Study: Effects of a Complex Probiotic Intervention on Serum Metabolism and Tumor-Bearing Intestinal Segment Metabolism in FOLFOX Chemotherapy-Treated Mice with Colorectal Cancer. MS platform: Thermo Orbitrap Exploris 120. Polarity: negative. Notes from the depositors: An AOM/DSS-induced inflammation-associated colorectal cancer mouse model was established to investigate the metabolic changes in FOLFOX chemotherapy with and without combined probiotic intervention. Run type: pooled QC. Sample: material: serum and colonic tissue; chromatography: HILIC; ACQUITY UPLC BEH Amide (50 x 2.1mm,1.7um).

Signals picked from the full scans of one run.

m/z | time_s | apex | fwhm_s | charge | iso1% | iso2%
191.056 | 308 | 2.7e4 | 49 | - | - | -
237.950 | 309 | 1.6e5 | 45 | - | - | -
194.915 | 309 | 8.9e4 | 14 | - | - | -
154.947 | 309 | 7.3e4 | 55 | - | - | -
469.884 | 309 | 5.9e4 | 25 | - | - | -
115.040 | 309 | 4.7e4 | 18 | - | - | -
162.893 | 309 | 4.3e4 | 18 | - | - | -
332.848 | 309 | 4.1e4 | 18 | - | - | -
356.976 | 309 | 4.0e4 | 35 | - | - | -
111.020 | 309 | 6.6e4 | 47 | - | - | -
275.879 | 309 | 6.2e4 | 17 | - | - | -
266.908 | 309 | 5.0e4 | 11 | - | - | -
256.919 | 309 | 4.4e4 | 34 | - | - | -
470.884 | 309 | 3.3e4 | 7 | - | - | -
238.949 | 309 | 3.0e4 | 24 | - | - | -
136.991 | 309 | 2.8e4 | 26 | - | - | -
272.898 | 309 | 2.7e4 | 11 | - | - | -
232.924 | 310 | 3.5e5 | 42 | - | - | -
166.983 | 310 | 1.5e5 | 49 | - | - | -
234.871 | 310 | 1.4e5 | 22 | - | - | -
239.871 | 310 | 1.0e5 | 20 | - | - | -
242.872 | 310 | 9.6e4 | 22 | - | - | -
306.856 | 310 | 6.6e4 | 17 | - | - | -
311.855 | 310 | 5.7e4 | 16 | - | - | -
114.934 | 310 | 5.7e4 | 17 | - | - | -
118.926 | 310 | 4.4e4 | 17 | - | - | -
142.050 | 310 | 3.8e4 | 53 | - | - | -
252.923 | 310 | 3.0e4 | 30 | - | - | -
284.919 | 311 | 2.6e5 | 17 | 1 | 22 | -
240.870 | 311 | 2.5e5 | 24 | - | - | -
238.869 | 311 | 1.6e5 | 25 | - | - | -
312.856 | 311 | 1.1e5 | 16 | - | - | -
236.870 | 311 | 9.3e4 | 23 | - | - | -
227.101 | 311 | 9.3e4 | 29 | - | - | -
173.957 | 311 | 9.2e4 | 52 | 1 | 17 | -
310.854 | 311 | 8.5e4 | 18 | - | - | -
309.855 | 311 | 7.2e4 | 19 | - | - | -
318.847 | 311 | 6.2e4 | 17 | - | - | -
308.854 | 311 | 4.6e4 | 16 | - | - | -
177.895 | 311 | 4.5e4 | 11 | - | - | -
99.925 | 311 | 3.1e4 | 8 | - | - | -
292.945 | 311 | 3.0e4 | 23 | - | - | -
160.061 | 311 | 2.7e4 | 50 | - | - | -
386.831 | 311 | 2.7e4 | 12 | - | - | -
116.928 | 311 | 1.3e6 | 11 | - | - | -
273.882 | 311 | 1.0e6 | 16 | - | - | -
350.859 | 311 | 1.0e6 | 14 | 1 | 25 | 12
192.911 | 311 | 7.4e5 | 14 | - | - | -
236.952 | 311 | 6.1e5 | 39 | - | - | -
314.929 | 311 | 4.4e5 | 35 | - | - | -
155.001 | 311 | 4.0e5 | 54 | - | - | -
391.907 | 311 | 3.9e5 | 31 | 1 | 32 | 17
176.895 | 311 | 2.6e5 | 12 | - | - | -
315.926 | 311 | 1.7e5 | 33 | - | - | -
124.040 | 311 | 1.5e5 | 44 | 1 | 9 | -
82.954 | 311 | 1.3e5 | 15 | - | - | -
292.890 | 311 | 1.3e5 | 24 | - | - | -
126.905 | 311 | 6.5e4 | 19 | - | - | -
362.896 | 311 | 6.2e4 | 14 | 1 | 24 | -
98.024 | 311 | 6.0e4 | 46 | - | - | -
348.865 | 311 | 5.5e4 | 11 | - | - | -
177.903 | 311 | 4.8e4 | 12 | - | - | -
316.846 | 311 | 4.7e4 | 11 | - | - | -
370.868 | 311 | 4.0e4 | 21 | 1 | 33 | -
506.814 | 311 | 3.8e4 | 13 | 1 | 41 | -
193.910 | 311 | 3.7e4 | 18 | - | - | -
271.887 | 311 | 3.7e4 | 9 | - | - | -
159.893 | 311 | 3.5e4 | 18 | - | - | -
304.927 | 311 | 3.3e4 | 19 | - | - | -
392.834 | 311 | 3.2e4 | 8 | - | - | -
218.942 | 311 | 3.1e4 | 18 | - | - | -
110.024 | 311 | 2.9e4 | 16 | - | - | -
410.826 | 311 | 2.9e4 | 13 | - | - | -
320.849 | 311 | 2.8e4 | 18 | - | - | -
172.957 | 312 | 9.1e5 | 52 | - | - | -
196.903 | 312 | 7.3e5 | 16 | - | - | -
274.879 | 312 | 4.7e5 | 14 | - | - | -
428.837 | 312 | 1.9e5 | 13 | 1 | 32 | -
237.870 | 312 | 1.6e5 | 22 | - | - | -
117.928 | 312 | 1.5e5 | 14 | 1 | 9 | -
232.978 | 312 | 1.3e5 | 41 | - | - | -
390.832 | 312 | 8.3e4 | 10 | - | - | -
310.901 | 312 | 7.7e4 | 26 | 1 | 23 | -
233.923 | 312 | 6.5e4 | 31 | 1 | 19 | -
174.954 | 312 | 6.2e4 | 49 | - | - | -
387.832 | 312 | 5.1e4 | 11 | - | - | -
388.831 | 312 | 4.9e4 | 12 | - | - | -
210.931 | 312 | 4.8e4 | 34 | - | - | -
234.921 | 312 | 4.7e4 | 17 | - | - | -
256.960 | 312 | 4.4e4 | 14 | - | - | -
384.833 | 312 | 4.3e4 | 13 | - | - | -
244.960 | 312 | 4.2e4 | 29 | - | - | -
84.951 | 312 | 4.1e4 | 20 | - | - | -
316.926 | 312 | 4.0e4 | 16 | - | - | -
389.832 | 312 | 3.9e4 | 11 | - | - | -
334.896 | 312 | 3.8e4 | 21 | - | - | -
444.903 | 312 | 3.5e4 | 14 | - | - | -
293.890 | 312 | 3.2e4 | 21 | - | - | -
160.892 | 312 | 3.1e4 | 16 | - | - | -
216.853 | 312 | 3.0e4 | 11 | - | - | -
317.847 | 312 | 2.7e4 | 19 | - | - | -
270.888 | 313 | 2.4e5 | 17 | - | - | -
336.898 | 313 | 1.5e5 | 37 | - | - | -
208.934 | 313 | 1.2e5 | 32 | - | - | -
90.009 | 313 | 3.8e4 | 49 | - | - | -
315.847 | 313 | 3.7e4 | 17 | - | - | -
194.917 | 314 | 8.5e4 | 17 | - | - | -
272.902 | 314 | 3.4e4 | 17 | - | - | -
234.958 | 314 | 2.7e4 | 24 | - | - | -
430.834 | 315 | 3.9e4 | 15 | - | - | -
117.928 | 315 | 1.1e5 | 6 | - | - | -
254.960 | 317 | 4.3e4 | 29 | - | - | -
337.897 | 317 | 3.3e4 | 35 | - | - | -
335.901 | 318 | 3.5e4 | 37 | - | - | -
286.911 | 319 | 2.6e4 | 30 | - | - | -
360.933 | 320 | 2.6e4 | 39 | - | - | -
538.860 | 332 | 2.7e4 | 29 | - | - | -
418.901 | 332 | 6.3e4 | 35 | 1 | 26 | -
141.017 | 334 | 3.8e5 | 12 | - | - | -
89.024 | 334 | 2.0e5 | 12 | - | - | -
94.980 | 337 | 2.0e5 | 4 | - | - | -
434.874 | 337 | 3.5e4 | 31 | - | - | -
89.024 | 341 | 1.9e5 | 8 | - | - | -
89.024 | 351 | 1.7e5 | 8 | - | - | -
116.928 | 352 | 1.7e5 | 3 | - | - | -
116.928 | 356 | 3.8e5 | 4 | - | - | -
119.017 | 357 | 3.4e5 | 6 | - | - | -
